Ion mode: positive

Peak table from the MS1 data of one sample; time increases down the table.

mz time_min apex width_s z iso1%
817.492 4.10 3.7e4 2 - -
660.584 4.10 3.3e4 1 - -
660.785 4.10 3.2e4 2 - -
538.163 4.10 3.1e4 1 - -
535.328 4.10 2.9e4 2 - -
554.323 4.10 2.9e4 2 - -
810.999 4.10 2.8e4 2 - -
548.818 4.10 2.0e4 1 - -
816.249 4.11 6.5e4 2 2 120
826.013 4.11 6.4e4 2 2 145
653.400 4.11 6.2e4 2 - -
647.607 4.11 5.6e4 2 - -
559.325 4.11 5.4e4 2 2 43
817.741 4.11 4.9e4 2 - -
551.833 4.11 4.6e4 2 - -
658.583 4.11 4.4e4 2 - -
546.521 4.11 4.3e4 2 2 86
658.983 4.11 4.1e4 2 - -
548.670 4.11 4.0e4 2 - -
653.180 4.11 3.9e4 2 - -
665.220 4.11 3.7e4 2 - -
658.383 4.11 3.6e4 2 1 59
663.186 4.11 3.4e4 2 - -
556.323 4.11 3.4e4 2 - -
669.788 4.11 3.3e4 2 - -
654.179 4.11 3.2e4 1 - -
561.824 4.11 3.1e4 2 - -
820.484 4.11 2.7e4 2 - -
659.182 4.11 2.7e4 1 - -
661.785 4.11 2.6e4 2 - -
833.006 4.11 1.9e4 2 - -
827.250 4.12 6.3e4 2 - -
667.006 4.12 6.0e4 2 - -
554.182 4.12 5.9e4 2 - -
667.589 4.12 5.9e4 2 - -
667.387 4.12 5.4e4 2 1 47
671.012 4.12 5.0e4 2 - -
670.219 4.12 4.7e4 2 - -
561.180 4.12 4.4e4 2 - -
667.789 4.12 4.2e4 2 - -
671.209 4.12 4.2e4 1 - -
553.172 4.12 3.9e4 2 2 64
569.827 4.12 3.9e4 2 - -
661.985 4.12 3.6e4 2 - -
679.415 4.12 3.5e4 8 - -
562.823 4.12 3.1e4 2 - -
669.587 4.12 3.1e4 1 - -
662.986 4.12 3.0e4 1 - -
675.016 4.12 2.9e4 1 - -
668.990 4.12 2.9e4 1 - -
560.824 4.12 2.8e4 2 - -
555.319 4.12 2.8e4 2 - -
662.585 4.12 2.4e4 1 - -
675.815 4.12 6.5e4 2 - -
670.018 4.12 5.8e4 2 - -
560.171 4.12 5.3e4 2 2 64
676.394 4.12 5.2e4 2 1 70
839.749 4.12 4.9e4 2 - -
576.333 4.12 4.6e4 1 - -
839.013 4.12 4.0e4 2 - -
676.191 4.12 4.0e4 2 - -
659.800 4.12 3.6e4 1 - -
676.592 4.12 3.3e4 1 - -
566.324 4.12 3.0e4 2 - -
567.327 4.12 2.9e4 2 - -
563.013 4.13 6.3e4 2 - -
569.035 4.13 6.1e4 2 1 51
570.176 4.13 5.7e4 2 3 80
849.271 4.13 5.5e4 2 2 121
848.021 4.13 5.3e4 2 - -
573.847 4.13 4.8e4 1 3 162
575.188 4.13 4.4e4 2 - -
685.200 4.13 4.2e4 2 - -
568.535 4.13 4.0e4 2 - -
850.755 4.13 4.0e4 2 - -
577.333 4.13 3.6e4 2 - -
685.399 4.13 3.6e4 1 - -
850.504 4.13 3.0e4 2 - -
687.197 4.13 3.0e4 1 - -
684.995 4.13 3.0e4 1 - -
568.179 4.13 2.9e4 2 - -
574.329 4.13 2.7e4 2 - -
687.424 4.13 2.6e4 1 - -
571.362 4.13 6.3e4 2 2 84
570.682 4.13 4.7e4 2 - -
582.336 4.13 4.5e4 2 - -
574.679 4.13 4.2e4 1 - -
859.035 4.13 4.1e4 2 - -
583.839 4.13 3.9e4 2 - -
686.402 4.13 3.4e4 1 - -
688.403 4.13 3.3e4 2 - -
581.836 4.13 3.1e4 1 - -
578.332 4.13 2.8e4 1 - -
695.406 4.13 2.5e4 2 - -
583.704 4.14 5.3e4 1 - -
583.192 4.14 5.1e4 2 - -
697.409 4.14 4.6e4 2 1 70
871.282 4.14 4.5e4 2 2 122
702.411 4.14 4.4e4 2 - -
694.008 4.14 4.2e4 2 - -
